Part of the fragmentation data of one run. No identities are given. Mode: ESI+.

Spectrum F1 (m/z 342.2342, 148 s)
m/z | 70.0491 | 84.0336 | 86.0802 | 98.0381 | 114.0991 | 119.0270 | 129.0934 | 145.0432 | 159.0789 | 167.1546 | 172.0357 | 186.0818 | 191.1329 | 197.1233 | 211.1386 | 215.0923 | 221.1030 | 225.1019 | 228.1350 | 229.1522 | 230.1551 | 231.1557 | 245.1309 | 260.1495 | 265.1270 | 268.0411 | 284.1061 | 342.2380
Abundance | 132 | 76 | 106 | 50 | 45 | 45 | 37 | 55 | 61 | 37 | 44 | 51 | 41 | 48 | 72 | 39 | 55 | 50 | 59 | 999 | 218 | 62 | 62 | 42 | 48 | 53 | 53 | 42

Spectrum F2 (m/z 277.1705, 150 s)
m/z | 70.0493 | 86.0824 | 87.0834 | 125.0650 | 131.0491 | 132.0948 | 139.0790 | 150.0451 | 152.0744 | 156.9793 | 167.0759 | 168.0827 | 178.0511 | 181.0897 | 183.1431 | 184.1057 | 191.1153 | 192.1412 | 195.0718 | 196.0655 | 211.1443 | 212.1006 | 220.1428 | 229.1497 | 239.1361 | 240.1333 | 252.0587 | 263.1468
Abundance | 353 | 441 | 136 | 242 | 143 | 118 | 551 | 217 | 136 | 165 | 999 | 242 | 239 | 165 | 474 | 496 | 110 | 129 | 309 | 239 | 250 | 830 | 198 | 382 | 213 | 169 | 114 | 213

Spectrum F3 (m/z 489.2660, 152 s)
m/z | 72.0623 | 116.0622 | 120.0722 | 136.0724 | 154.0684 | 181.0640 | 183.1438 | 199.1037 | 201.1026 | 211.1418 | 213.0550 | 217.1347 | 227.0985 | 229.1400 | 233.1248 | 245.1269 | 246.1279 | 247.1268 | 261.1196 | 263.1279 | 319.7443 | 326.2077 | 330.1658 | 341.1804 | 360.1068 | 365.1929 | 376.1841 | 416.2310
Abundance | 97 | 69 | 239 | 113 | 130 | 83 | 178 | 99 | 73 | 188 | 71 | 103 | 130 | 168 | 326 | 999 | 182 | 81 | 162 | 99 | 103 | 83 | 73 | 97 | 79 | 91 | 87 | 85

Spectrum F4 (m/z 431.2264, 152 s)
m/z | 116.0613 | 120.0700 | 126.1196 | 141.0960 | 166.9571 | 167.0760 | 169.0894 | 177.0977 | 183.1374 | 187.0835 | 188.0605 | 197.1229 | 199.1021 | 217.1270 | 229.1516 | 236.1075 | 245.1287 | 263.1435 | 274.1183 | 300.1862 | 314.1272 | 316.1754 | 328.1189 | 329.9921 | 332.2539 | 340.9898 | 346.1529 | 403.0979
Abundance | 220 | 299 | 75 | 408 | 75 | 121 | 999 | 106 | 75 | 75 | 103 | 118 | 106 | 380 | 263 | 100 | 229 | 175 | 87 | 91 | 85 | 81 | 106 | 106 | 118 | 91 | 94 | 115

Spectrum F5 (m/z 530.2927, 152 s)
m/z | 111.0625 | 120.0705 | 127.0802 | 147.1083 | 155.0724 | 159.0810 | 166.0605 | 183.1460 | 205.0918 | 213.1201 | 217.1301 | 218.0336 | 218.1278 | 226.1363 | 229.1521 | 230.1586 | 240.1206 | 245.1249 | 259.0699 | 283.2048 | 284.1256 | 286.1746 | 287.1877 | 302.1479 | 337.7020 | 374.1885 | 383.2263 | 385.2177
Abundance | 80 | 204 | 305 | 94 | 680 | 71 | 90 | 122 | 110 | 94 | 193 | 78 | 145 | 71 | 999 | 241 | 78 | 131 | 78 | 90 | 90 | 204 | 76 | 122 | 96 | 80 | 154 | 78

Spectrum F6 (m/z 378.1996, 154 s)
m/z | 70.0488 | 71.0484 | 86.0838 | 121.0739 | 125.0695 | 142.0573 | 150.0456 | 157.0544 | 159.0150 | 167.0769 | 168.0993 | 175.0677 | 177.0554 | 184.1064 | 195.0775 | 201.1221 | 203.0636 | 204.0618 | 212.0999 | 226.1461 | 229.1545 | 235.0804 | 270.1400 | 272.0747 | 276.0848 | 300.1156 | 309.1428 | 310.1409
Abundance | 134 | 73 | 159 | 125 | 97 | 75 | 69 | 77 | 97 | 138 | 73 | 142 | 82 | 230 | 73 | 65 | 260 | 65 | 349 | 80 | 999 | 90 | 108 | 71 | 71 | 101 | 179 | 75

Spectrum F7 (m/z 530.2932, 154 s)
m/z | 70.0457 | 86.0918 | 120.0754 | 127.0737 | 129.0938 | 130.0589 | 155.0766 | 156.0626 | 183.1422 | 201.0827 | 209.1192 | 212.0979 | 217.1307 | 229.1525 | 230.1555 | 239.1834 | 270.1083 | 273.1061 | 274.1499 | 284.1282 | 286.1731 | 296.1251 | 302.1499 | 339.1447 | 344.1401 | 379.8574 | 383.2345 | 452.1921
Abundance | 152 | 45 | 115 | 113 | 48 | 61 | 313 | 44 | 64 | 44 | 46 | 74 | 78 | 999 | 164 | 46 | 48 | 45 | 91 | 65 | 180 | 69 | 70 | 58 | 53 | 56 | 97 | 45

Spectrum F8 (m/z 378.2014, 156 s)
m/z | 70.0470 | 86.0808 | 87.0407 | 115.0821 | 120.0726 | 125.0591 | 139.0416 | 141.0937 | 152.0755 | 157.0594 | 167.0761 | 175.0643 | 184.1011 | 185.0878 | 195.0715 | 201.1145 | 203.0619 | 212.1021 | 213.0947 | 229.1539 | 230.1509 | 239.1348 | 308.1597 | 309.1480 | 310.1407 | 313.1222 | 316.1477 | 326.1817
Abundance | 465 | 394 | 196 | 125 | 230 | 164 | 135 | 174 | 108 | 191 | 389 | 328 | 287 | 137 | 223 | 120 | 360 | 407 | 218 | 999 | 127 | 145 | 132 | 313 | 127 | 115 | 110 | 110

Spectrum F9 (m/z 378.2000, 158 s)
m/z | 68.0340 | 70.0469 | 110.0906 | 114.0861 | 120.0717 | 141.0865 | 147.1085 | 157.0643 | 167.0742 | 183.1419 | 185.1705 | 192.1042 | 210.0791 | 213.0832 | 225.1122 | 229.1518 | 230.1537 | 231.1487 | 239.1244 | 246.1441 | 248.1383 | 250.2211 | 257.1190 | 263.1365 | 268.1881 | 287.1558 | 297.0913 | 300.1204
Abundance | 97 | 190 | 111 | 79 | 330 | 70 | 81 | 100 | 230 | 100 | 84 | 76 | 70 | 68 | 97 | 999 | 252 | 95 | 95 | 65 | 125 | 73 | 79 | 106 | 84 | 73 | 73 | 97

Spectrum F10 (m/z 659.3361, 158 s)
m/z | 120.0729 | 141.1042 | 143.1079 | 169.0910 | 199.1052 | 217.1278 | 227.1023 | 229.1255 | 245.1255 | 247.1267 | 255.0982 | 298.1529 | 313.1907 | 316.1730 | 317.1621 | 324.2359 | 344.1822 | 345.1872 | 393.1656 | 413.2106 | 439.2857 | 440.3056 | 448.2566 | 491.2452 | 517.9388 | 542.2488 | 657.3225 | 659.3414
Abundance | 101 | 52 | 66 | 316 | 174 | 81 | 336 | 130 | 270 | 104 | 64 | 66 | 53 | 124 | 58 | 105 | 999 | 96 | 53 | 87 | 156 | 53 | 56 | 136 | 58 | 53 | 53 | 79

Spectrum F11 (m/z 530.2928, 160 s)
m/z | 70.0485 | 120.0738 | 127.0789 | 155.0751 | 156.0773 | 165.0635 | 173.0831 | 183.1405 | 217.1274 | 218.1322 | 229.1521 | 230.1553 | 245.1298 | 246.1343 | 268.1727 | 270.1409 | 284.1423 | 286.1745 | 302.1511 | 303.1505 | 337.2275 | 365.2160 | 383.2280 | 384.2323 | 385.2336 | 393.2143 | 443.2254 | 530.2972
Abundance | 68 | 173 | 170 | 388 | 33 | 34 | 37 | 32 | 110 | 23 | 999 | 199 | 88 | 62 | 27 | 41 | 51 | 274 | 75 | 23 | 26 | 31 | 180 | 41 | 32 | 87 | 51 | 64

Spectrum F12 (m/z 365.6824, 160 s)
m/z | 70.0484 | 84.0690 | 120.0697 | 129.0899 | 130.0785 | 147.1017 | 148.1105 | 149.0616 | 167.0755 | 170.9429 | 181.1248 | 186.1173 | 187.0839 | 195.0617 | 211.1431 | 215.0793 | 217.1332 | 218.1329 | 223.0132 | 226.1516 | 228.1447 | 244.0686 | 244.1616 | 245.1596 | 268.0526 | 300.1979 | 305.0214 | 306.0910
Abundance | 73 | 68 | 80 | 83 | 192 | 397 | 76 | 90 | 989 | 124 | 54 | 80 | 73 | 105 | 56 | 58 | 387 | 68 | 58 | 58 | 88 | 56 | 999 | 229 | 61 | 66 | 73 | 61

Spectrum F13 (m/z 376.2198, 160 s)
m/z | 70.0471 | 71.0539 | 110.0639 | 120.0715 | 140.9731 | 165.1009 | 175.0090 | 180.0454 | 183.1485 | 185.1013 | 201.1331 | 213.1206 | 215.0887 | 217.1304 | 218.1335 | 226.1220 | 229.1526 | 230.1574 | 239.1147 | 258.1432 | 261.1987 | 263.1411 | 264.1430 | 280.1352 | 302.1781 | 331.1054 | 333.9998 | 361.1061
Abundance | 468 | 57 | 57 | 470 | 68 | 57 | 52 | 83 | 170 | 79 | 79 | 72 | 66 | 142 | 79 | 111 | 999 | 94 | 57 | 55 | 61 | 157 | 138 | 87 | 55 | 83 | 61 | 72

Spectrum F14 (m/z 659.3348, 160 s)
m/z | 120.0714 | 141.0961 | 169.0902 | 183.1151 | 199.1044 | 211.1453 | 217.1281 | 226.1498 | 227.1028 | 228.1023 | 229.1173 | 245.1234 | 246.1226 | 247.1245 | 288.1643 | 298.1536 | 316.1676 | 326.1780 | 338.1950 | 344.1819 | 345.1876 | 346.1893 | 374.1742 | 413.2158 | 491.2511 | 573.2780 | 589.3218 | 659.3351
Abundance | 74 | 210 | 300 | 53 | 168 | 102 | 97 | 38 | 408 | 58 | 168 | 174 | 68 | 151 | 44 | 142 | 177 | 98 | 51 | 999 | 142 | 50 | 57 | 102 | 154 | 45 | 50 | 184

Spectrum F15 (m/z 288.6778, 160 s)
m/z | 70.0455 | 86.0801 | 87.0826 | 93.0352 | 96.0539 | 110.0631 | 111.0663 | 113.1077 | 116.0595 | 134.0736 | 138.0551 | 166.0527 | 172.0699 | 178.0410 | 178.1302 | 179.1370 | 181.1076 | 183.1451 | 187.0403 | 198.0785 | 202.0999 | 216.0807 | 217.1409 | 222.1478 | 223.1503 | 226.0889 | 233.1398 | 251.1495
Abundance | 92 | 70 | 100 | 62 | 92 | 999 | 135 | 62 | 181 | 87 | 65 | 76 | 68 | 106 | 671 | 144 | 68 | 149 | 57 | 54 | 100 | 57 | 62 | 62 | 506 | 84 | 89 | 430

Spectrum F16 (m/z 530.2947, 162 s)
m/z | 70.0495 | 120.0747 | 127.0770 | 132.0875 | 155.0757 | 211.1337 | 213.0826 | 217.1314 | 229.1518 | 230.1560 | 231.1589 | 245.1267 | 246.1234 | 252.1338 | 269.1487 | 284.1351 | 285.1456 | 286.1729 | 287.1788 | 302.1471 | 337.2195 | 365.2104 | 371.2133 | 383.2280 | 384.2313 | 385.2298 | 393.2128 | 484.2971
Abundance | 37 | 136 | 140 | 56 | 328 | 29 | 42 | 275 | 999 | 70 | 39 | 144 | 38 | 72 | 33 | 62 | 28 | 320 | 59 | 52 | 54 | 34 | 51 | 320 | 95 | 33 | 52 | 29

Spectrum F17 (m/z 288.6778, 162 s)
m/z | 70.0484 | 86.0879 | 107.0536 | 110.0638 | 116.0553 | 117.0670 | 121.0806 | 122.0647 | 123.0456 | 143.0694 | 166.0521 | 178.1292 | 179.1340 | 181.0958 | 183.1404 | 184.0700 | 194.1678 | 202.1083 | 203.0973 | 206.1323 | 222.0520 | 223.1537 | 224.1621 | 241.1190 | 250.1499 | 251.1495 | 268.1769 | 286.1797
Abundance | 98 | 64 | 59 | 999 | 180 | 53 | 43 | 68 | 47 | 51 | 62 | 517 | 60 | 72 | 62 | 37 | 41 | 47 | 64 | 53 | 60 | 948 | 60 | 47 | 41 | 258 | 62 | 49

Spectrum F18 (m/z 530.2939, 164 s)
m/z | 70.0471 | 120.0714 | 127.0783 | 128.0783 | 149.9130 | 155.0772 | 168.1126 | 172.1033 | 209.1194 | 215.0793 | 217.1293 | 227.1156 | 229.1530 | 230.1559 | 245.1229 | 246.1274 | 270.1422 | 274.1493 | 284.1424 | 286.1751 | 287.1821 | 302.1521 | 371.2188 | 376.2083 | 383.2356 | 384.2345 | 402.2418 | 530.2974
Abundance | 38 | 48 | 127 | 28 | 25 | 253 | 24 | 30 | 23 | 28 | 89 | 25 | 999 | 145 | 47 | 26 | 31 | 43 | 59 | 104 | 25 | 67 | 36 | 36 | 139 | 28 | 24 | 28

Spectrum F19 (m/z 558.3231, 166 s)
m/z | 70.0482 | 126.0438 | 139.0874 | 166.0735 | 169.1227 | 171.1466 | 184.0655 | 195.1066 | 197.1245 | 199.1370 | 211.0877 | 217.1317 | 229.1461 | 230.1548 | 245.1213 | 247.1156 | 252.1309 | 263.1387 | 264.1457 | 300.1430 | 310.1529 | 319.1074 | 327.2050 | 356.1034 | 360.1954 | 361.1960 | 452.1118 | 553.1902
Abundance | 27 | 39 | 31 | 25 | 27 | 100 | 32 | 106 | 25 | 69 | 25 | 37 | 43 | 31 | 30 | 27 | 39 | 999 | 162 | 41 | 26 | 26 | 57 | 37 | 744 | 194 | 29 | 29

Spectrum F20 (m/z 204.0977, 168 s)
m/z | 79.0432 | 104.0423 | 105.0331 | 116.0418 | 120.0451 | 143.0570 | 144.0453 | 145.0438 | 146.0513 | 150.0692 | 158.0545 | 159.0609 | 160.0673 | 161.0754 | 162.0466 | 163.0516 | 172.0693 | 173.0939 | 174.0489 | 175.0553 | 186.0846 | 187.0970 | 202.1190 | 204.0995
Abundance | 68 | 66 | 76 | 56 | 58 | 56 | 63 | 58 | 79 | 51 | 132 | 999 | 365 | 79 | 193 | 86 | 662 | 53 | 61 | 81 | 155 | 84 | 385 | 456

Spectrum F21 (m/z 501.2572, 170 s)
m/z | 120.0730 | 136.0665 | 155.0749 | 183.0853 | 183.1450 | 184.0702 | 184.1485 | 204.1395 | 213.0835 | 217.1338 | 224.1358 | 229.0973 | 230.1109 | 231.1183 | 233.1264 | 240.1678 | 245.1281 | 252.1362 | 261.1217 | 301.1917 | 302.1522 | 337.2268 | 338.2291 | 365.2205 | 390.1813 | 399.1969 | 408.1942 | 484.2936
Abundance | 109 | 192 | 380 | 70 | 221 | 97 | 75 | 71 | 258 | 182 | 82 | 140 | 999 | 108 | 234 | 155 | 196 | 109 | 196 | 187 | 85 | 184 | 120 | 85 | 80 | 89 | 113 | 68

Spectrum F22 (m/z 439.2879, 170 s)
m/z | 70.0471 | 98.0448 | 106.0351 | 126.0519 | 129.0867 | 167.1467 | 175.0764 | 183.1450 | 195.1061 | 197.1462 | 211.1411 | 212.1313 | 229.1508 | 230.1582 | 231.1424 | 239.1246 | 240.2002 | 250.1104 | 254.0676 | 267.1350 | 273.1148 | 285.1827 | 291.6779 | 325.6534 | 326.2075 | 327.2054 | 327.3350 | 340.0966
Abundance | 136 | 37 | 37 | 37 | 36 | 41 | 33 | 428 | 111 | 40 | 372 | 33 | 999 | 136 | 36 | 33 | 41 | 34 | 34 | 33 | 45 | 33 | 37 | 57 | 670 | 74 | 34 | 36

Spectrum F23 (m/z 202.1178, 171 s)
m/z | 93.0413 | 115.0483 | 117.0467 | 120.0311 | 130.0563 | 158.0540 | 159.0624 | 160.0694 | 161.0681 | 162.0596 | 171.1096 | 172.0733 | 183.0602 | 186.1036 | 202.1188
Abundance | 35 | 25 | 41 | 42 | 41 | 57 | 999 | 360 | 46 | 35 | 23 | 62 | 33 | 35 | 565

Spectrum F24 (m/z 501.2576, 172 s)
m/z | 70.0472 | 133.0511 | 136.0641 | 151.0779 | 155.0747 | 183.1435 | 185.0800 | 204.1353 | 213.0821 | 217.1326 | 229.0969 | 230.1116 | 231.1170 | 233.1254 | 240.1741 | 243.1129 | 245.1321 | 252.1325 | 257.1271 | 261.1206 | 269.1541 | 301.1887 | 329.1843 | 337.2252 | 338.2250 | 365.2193 | 408.1882 | 484.2921
Abundance | 288 | 73 | 92 | 83 | 304 | 231 | 73 | 177 | 428 | 182 | 108 | 999 | 93 | 187 | 107 | 68 | 168 | 160 | 68 | 264 | 108 | 120 | 68 | 399 | 98 | 126 | 116 | 116

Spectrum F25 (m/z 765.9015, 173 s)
m/z | 120.0688 | 127.0769 | 155.0753 | 183.1442 | 188.1749 | 217.1368 | 229.1523 | 233.1229 | 240.1675 | 252.1385 | 261.1193 | 284.1430 | 302.1490 | 327.1613 | 337.2191 | 338.2223 | 365.2145 | 366.2272 | 376.2084 | 377.2155 | 399.2119 | 476.2508 | 530.2958 | 531.3063 | 563.2583 | 594.3213 | 595.3297 | 742.3925
Abundance | 55 | 87 | 213 | 61 | 28 | 27 | 999 | 40 | 36 | 27 | 64 | 43 | 82 | 30 | 175 | 65 | 164 | 33 | 29 | 35 | 60 | 30 | 122 | 48 | 43 | 112 | 35 | 28

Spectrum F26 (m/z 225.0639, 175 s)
m/z | 129.0357 | 130.0369 | 131.9631 | 152.0392 | 153.0352 | 159.0711 | 160.0696 | 163.0920 | 166.0769 | 169.0723 | 170.0684 | 171.0439 | 178.0235 | 179.0529 | 179.9728 | 180.0614 | 181.0733 | 189.0678 | 196.0854 | 197.0661 | 198.0745 | 206.0317 | 207.0510 | 208.0482
Abundance | 93 | 44 | 40 | 44 | 31 | 34 | 46 | 29 | 37 | 28 | 37 | 68 | 35 | 999 | 24 | 208 | 130 | 31 | 77 | 134 | 37 | 37 | 385 | 108

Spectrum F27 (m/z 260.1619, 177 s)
m/z | 144.0321 | 146.0512 | 147.0592 | 158.0533 | 159.0564 | 160.0618 | 161.0715 | 162.0570 | 172.0785 | 173.0914 | 175.0579 | 176.0645 | 186.0528 | 188.0615 | 197.0671 | 200.0659 | 214.1266 | 242.1623 | 260.1631
Abundance | 61 | 106 | 243 | 206 | 344 | 85 | 69 | 58 | 87 | 58 | 246 | 85 | 63 | 225 | 74 | 79 | 95 | 69 | 999

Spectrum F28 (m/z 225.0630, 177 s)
m/z | 130.0299 | 152.0390 | 153.0354 | 154.1573 | 171.0457 | 178.0408 | 179.0572 | 180.0585 | 181.0772 | 182.1469 | 190.0335 | 197.0697 | 198.0649 | 207.0534 | 210.0144 | 225.0643
Abundance | 23 | 64 | 35 | 28 | 33 | 39 | 999 | 144 | 23 | 23 | 28 | 57 | 34 | 428 | 33 | 122

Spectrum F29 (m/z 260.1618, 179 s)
m/z | 118.0557 | 130.0589 | 146.0512 | 147.0621 | 154.0781 | 156.9798 | 158.0519 | 159.0607 | 161.0472 | 172.0642 | 175.0615 | 175.9715 | 176.0615 | 183.0600 | 185.0751 | 186.0884 | 187.0924 | 188.0621 | 197.0837 | 198.0872 | 214.1266 | 216.1180 | 260.1645
Abundance | 73 | 52 | 157 | 100 | 52 | 46 | 48 | 130 | 40 | 33 | 383 | 42 | 103 | 55 | 38 | 126 | 38 | 111 | 54 | 44 | 38 | 38 | 999

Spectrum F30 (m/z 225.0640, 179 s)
m/z | 75.0091 | 120.0380 | 125.0410 | 146.9926 | 151.0311 | 152.0493 | 153.0406 | 171.0511 | 179.0570 | 180.0593 | 181.0684 | 195.0664 | 196.0738 | 197.0645 | 207.0517 | 208.0472 | 225.0627
Abundance | 26 | 40 | 40 | 41 | 56 | 31 | 48 | 23 | 999 | 224 | 38 | 29 | 56 | 45 | 435 | 37 | 169

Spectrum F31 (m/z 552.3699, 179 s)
m/z | 116.0624 | 140.1341 | 146.0897 | 169.1389 | 183.1448 | 184.1494 | 211.1389 | 212.1444 | 217.1219 | 227.1154 | 229.1519 | 230.1375 | 255.0844 | 263.1181 | 275.0902 | 277.1132 | 307.1287 | 312.1987 | 316.1418 | 324.2334 | 324.3053 | 374.1643 | 376.1520 | 438.1655 | 439.3003 | 457.1532 | 474.6670 | 482.7837
Abundance | 89 | 92 | 86 | 99 | 330 | 148 | 697 | 86 | 86 | 108 | 999 | 139 | 102 | 83 | 89 | 80 | 83 | 86 | 89 | 99 | 145 | 108 | 96 | 83 | 123 | 89 | 120 | 96

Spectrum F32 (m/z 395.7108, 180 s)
m/z | 70.0482 | 86.0799 | 119.0412 | 120.0736 | 127.0779 | 136.0690 | 155.0738 | 156.0744 | 156.9477 | 183.1461 | 200.0928 | 207.0777 | 217.1311 | 218.1335 | 229.1522 | 233.1266 | 245.1234 | 246.1374 | 261.1210 | 262.1248 | 270.1225 | 273.1315 | 290.1609 | 293.1271 | 302.1401 | 318.1434 | 355.1647 | 390.1817
Abundance | 275 | 108 | 175 | 413 | 127 | 999 | 439 | 96 | 105 | 125 | 96 | 113 | 608 | 224 | 289 | 597 | 589 | 133 | 246 | 116 | 96 | 136 | 218 | 99 | 116 | 167 | 102 | 147

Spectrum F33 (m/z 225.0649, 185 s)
m/z | 128.0532 | 130.0374 | 136.0146 | 152.0454 | 153.0418 | 156.9722 | 170.0573 | 171.0537 | 179.0567 | 180.0582 | 180.2167 | 181.0729 | 182.0785 | 197.0725 | 207.0533 | 208.0561 | 212.0520 | 221.0662 | 225.0620
Abundance | 22 | 31 | 31 | 163 | 45 | 35 | 55 | 64 | 999 | 190 | 31 | 109 | 42 | 142 | 503 | 57 | 34 | 29 | 140

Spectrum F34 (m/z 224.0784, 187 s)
m/z | 128.0434 | 130.0305 | 152.0443 | 153.0401 | 170.0564 | 171.0544 | 179.0557 | 180.0579 | 181.0718 | 182.0733 | 196.0785 | 197.0673 | 198.0601 | 207.0522 | 208.0559 | 209.0637 | 224.0806
Abundance | 31 | 23 | 68 | 56 | 50 | 27 | 999 | 173 | 122 | 33 | 30 | 62 | 21 | 550 | 63 | 25 | 87

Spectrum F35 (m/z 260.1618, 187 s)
m/z | 120.0379 | 121.0457 | 130.0515 | 133.0492 | 146.0565 | 147.0597 | 158.0535 | 159.0600 | 160.0696 | 162.0484 | 172.0743 | 175.0587 | 176.0622 | 186.0845 | 188.0615 | 189.0679 | 198.0918 | 200.0983 | 207.8857 | 214.1637 | 258.1474 | 260.1654
Abundance | 35 | 28 | 24 | 38 | 65 | 78 | 75 | 176 | 29 | 57 | 28 | 260 | 89 | 151 | 39 | 29 | 26 | 24 | 25 | 35 | 88 | 999

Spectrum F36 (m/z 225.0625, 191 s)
m/z | 77.0266 | 92.0351 | 120.0419 | 126.9583 | 128.0381 | 149.0706 | 150.0217 | 152.0409 | 160.0773 | 170.0679 | 171.0505 | 178.0298 | 179.0551 | 180.0530 | 181.0725 | 197.0701 | 198.0776 | 207.0572 | 225.0628
Abundance | 29 | 20 | 56 | 49 | 28 | 20 | 27 | 74 | 27 | 36 | 21 | 79 | 999 | 172 | 77 | 58 | 31 | 172 | 131

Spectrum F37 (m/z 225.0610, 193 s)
m/z | 74.9759 | 92.0353 | 96.0287 | 102.0232 | 120.0339 | 131.0348 | 149.0865 | 150.0298 | 152.0383 | 153.0409 | 176.0051 | 178.0288 | 179.0533 | 180.0555 | 197.0656 | 198.0666 | 205.1466 | 207.0502 | 208.0511 | 209.0913 | 225.0586
Abundance | 44 | 58 | 50 | 60 | 79 | 60 | 62 | 129 | 46 | 133 | 54 | 280 | 999 | 222 | 197 | 60 | 56 | 746 | 143 | 58 | 52

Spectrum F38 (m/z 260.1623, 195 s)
m/z | 119.0691 | 120.0310 | 123.9528 | 130.0517 | 144.0474 | 146.0622 | 147.0645 | 148.0533 | 158.0519 | 159.0610 | 160.0674 | 162.0497 | 163.0549 | 168.0712 | 170.0771 | 172.0702 | 174.0740 | 175.0567 | 176.0621 | 177.0589 | 184.0757 | 186.0893 | 187.0875 | 188.0700 | 189.0810 | 200.1016 | 218.1187 | 260.1646
Abundance | 27 | 19 | 17 | 25 | 20 | 22 | 87 | 20 | 17 | 246 | 43 | 56 | 21 | 22 | 25 | 105 | 19 | 294 | 115 | 27 | 18 | 98 | 21 | 85 | 18 | 27 | 20 | 999

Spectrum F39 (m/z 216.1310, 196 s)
m/z | 111.0358 | 130.0590 | 158.0568 | 159.0643 | 160.0618 | 170.0854 | 171.0428 | 172.0717 | 173.0878 | 174.1245
Abundance | 77 | 292 | 261 | 999 | 284 | 131 | 96 | 211 | 92 | 119

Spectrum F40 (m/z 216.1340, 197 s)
m/z | 92.0476 | 112.0389 | 144.0779 | 155.0529 | 159.0619 | 160.0743 | 186.0475 | 216.1379
Abundance | 94 | 81 | 86 | 97 | 290 | 60 | 55 | 999

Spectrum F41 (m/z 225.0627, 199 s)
m/z | 119.0271 | 128.0382 | 130.0369 | 147.0386 | 151.0387 | 152.0445 | 153.0354 | 171.0542 | 178.0290 | 179.0558 | 180.0584 | 181.0742 | 196.0645 | 197.0683 | 207.0545 | 208.0551 | 225.0598
Abundance | 21 | 27 | 26 | 26 | 24 | 74 | 47 | 24 | 22 | 999 | 176 | 38 | 25 | 86 | 293 | 104 | 117

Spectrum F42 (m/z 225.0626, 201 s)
m/z | 125.0265 | 130.0320 | 149.0864 | 152.0401 | 153.0399 | 154.0356 | 156.9635 | 170.0550 | 171.0527 | 172.0562 | 177.0127 | 178.0253 | 179.0551 | 180.0566 | 181.0699 | 197.0684 | 198.0741 | 207.0524 | 209.0166 | 225.0637
Abundance | 20 | 23 | 20 | 133 | 61 | 23 | 25 | 30 | 50 | 24 | 30 | 27 | 999 | 268 | 25 | 58 | 28 | 404 | 26 | 139

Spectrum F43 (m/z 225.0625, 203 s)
m/z | 128.0402 | 152.0447 | 153.0402 | 159.0569 | 170.0553 | 171.0555 | 179.0556 | 180.0562 | 197.0638 | 207.0520 | 208.0554 | 225.0618
Abundance | 23 | 114 | 23 | 22 | 54 | 31 | 999 | 122 | 46 | 466 | 53 | 177

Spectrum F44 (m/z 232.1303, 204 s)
m/z | 116.0414 | 130.0580 | 134.0066 | 147.0662 | 151.0229 | 155.0604 | 158.0514 | 159.0613 | 160.0613 | 162.0478 | 172.0677 | 173.0714 | 175.0598 | 176.0555 | 177.0635 | 186.0847 | 187.0869 | 207.0498 | 232.1304
Abundance | 119 | 72 | 75 | 132 | 135 | 80 | 202 | 647 | 78 | 518 | 109 | 179 | 119 | 65 | 57 | 171 | 75 | 70 | 999

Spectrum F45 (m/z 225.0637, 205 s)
m/z | 152.0416 | 153.0387 | 170.0542 | 171.0497 | 179.0562 | 180.0573 | 181.0674 | 197.0671 | 207.0528 | 208.0553 | 225.0621
Abundance | 93 | 37 | 26 | 40 | 999 | 119 | 24 | 105 | 340 | 50 | 73

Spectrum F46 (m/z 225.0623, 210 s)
m/z | 125.0340 | 129.0359 | 137.0945 | 137.9542 | 152.0435 | 156.0547 | 178.0238 | 179.0543 | 180.0601 | 181.0732 | 184.0619 | 191.0014 | 207.0524 | 208.0590 | 209.0087 | 225.0603
Abundance | 78 | 66 | 54 | 71 | 49 | 66 | 66 | 999 | 196 | 66 | 59 | 51 | 668 | 145 | 73 | 174

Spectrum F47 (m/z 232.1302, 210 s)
m/z | 130.0517 | 146.0565 | 147.0587 | 152.0513 | 159.0714 | 162.0637 | 170.0854 | 172.0697 | 173.0411 | 175.0590 | 176.0636 | 177.0616 | 181.0817 | 188.0672 | 191.0278 | 196.9943 | 232.1325
Abundance | 82 | 86 | 55 | 27 | 42 | 39 | 39 | 43 | 43 | 482 | 154 | 51 | 30 | 30 | 36 | 28 | 999

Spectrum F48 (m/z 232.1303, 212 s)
m/z | 129.0534 | 130.0590 | 146.0570 | 148.0766 | 159.0574 | 160.0699 | 173.0747 | 175.0594 | 176.0636 | 180.0539 | 184.0705 | 188.0664 | 189.0715 | 230.1567 | 232.1334
Abundance | 122 | 53 | 148 | 58 | 119 | 51 | 70 | 999 | 41 | 119 | 66 | 49 | 141 | 68 | 693

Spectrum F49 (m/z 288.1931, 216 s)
m/z | 120.0376 | 143.0845 | 144.0393 | 146.0507 | 156.0765 | 158.0490 | 159.0588 | 160.0708 | 163.0592 | 172.0721 | 175.0618 | 183.0681 | 184.0725 | 186.0876 | 196.0732 | 198.0863 | 199.0838 | 200.1014 | 202.0870 | 212.0949 | 214.0887 | 226.1578 | 245.1217 | 247.1244 | 270.1829 | 271.2202 | 286.1763 | 288.1951
Abundance | 81 | 101 | 87 | 130 | 87 | 104 | 513 | 142 | 153 | 342 | 229 | 122 | 365 | 171 | 87 | 168 | 156 | 104 | 110 | 104 | 84 | 101 | 98 | 81 | 521 | 107 | 539 | 999

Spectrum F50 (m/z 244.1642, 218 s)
m/z | 120.0309 | 121.0808 | 130.0515 | 131.1005 | 133.0786 | 146.0565 | 147.0619 | 158.9425 | 159.0649 | 160.0682 | 162.0517 | 164.1030 | 168.0792 | 171.1176 | 172.0713 | 173.0800 | 174.0456 | 175.0549 | 184.0734 | 185.0757 | 186.0756 | 188.0644 | 189.0767 | 190.0860 | 214.0792 | 223.0603 | 242.1463
Abundance | 117 | 74 | 68 | 83 | 89 | 206 | 120 | 74 | 999 | 304 | 65 | 71 | 148 | 61 | 387 | 175 | 154 | 313 | 215 | 249 | 126 | 151 | 108 | 74 | 61 | 111 | 184

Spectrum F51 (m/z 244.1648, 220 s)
m/z | 119.0413 | 130.0577 | 131.0641 | 146.0542 | 147.0621 | 158.0517 | 159.0625 | 160.0685 | 160.9016 | 162.0472 | 168.0741 | 172.0705 | 173.0791 | 174.0740 | 175.0609 | 176.0645 | 178.1259 | 184.0754 | 185.0804 | 186.0805 | 188.0654 | 201.0743 | 209.9981 | 242.1540 | 244.1674
Abundance | 34 | 38 | 31 | 54 | 39 | 31 | 779 | 58 | 31 | 45 | 63 | 135 | 52 | 24 | 100 | 24 | 24 | 134 | 63 | 96 | 73 | 38 | 31 | 218 | 999

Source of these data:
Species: Pseudomonas aeruginosa
Instrument: microTOF LC
Study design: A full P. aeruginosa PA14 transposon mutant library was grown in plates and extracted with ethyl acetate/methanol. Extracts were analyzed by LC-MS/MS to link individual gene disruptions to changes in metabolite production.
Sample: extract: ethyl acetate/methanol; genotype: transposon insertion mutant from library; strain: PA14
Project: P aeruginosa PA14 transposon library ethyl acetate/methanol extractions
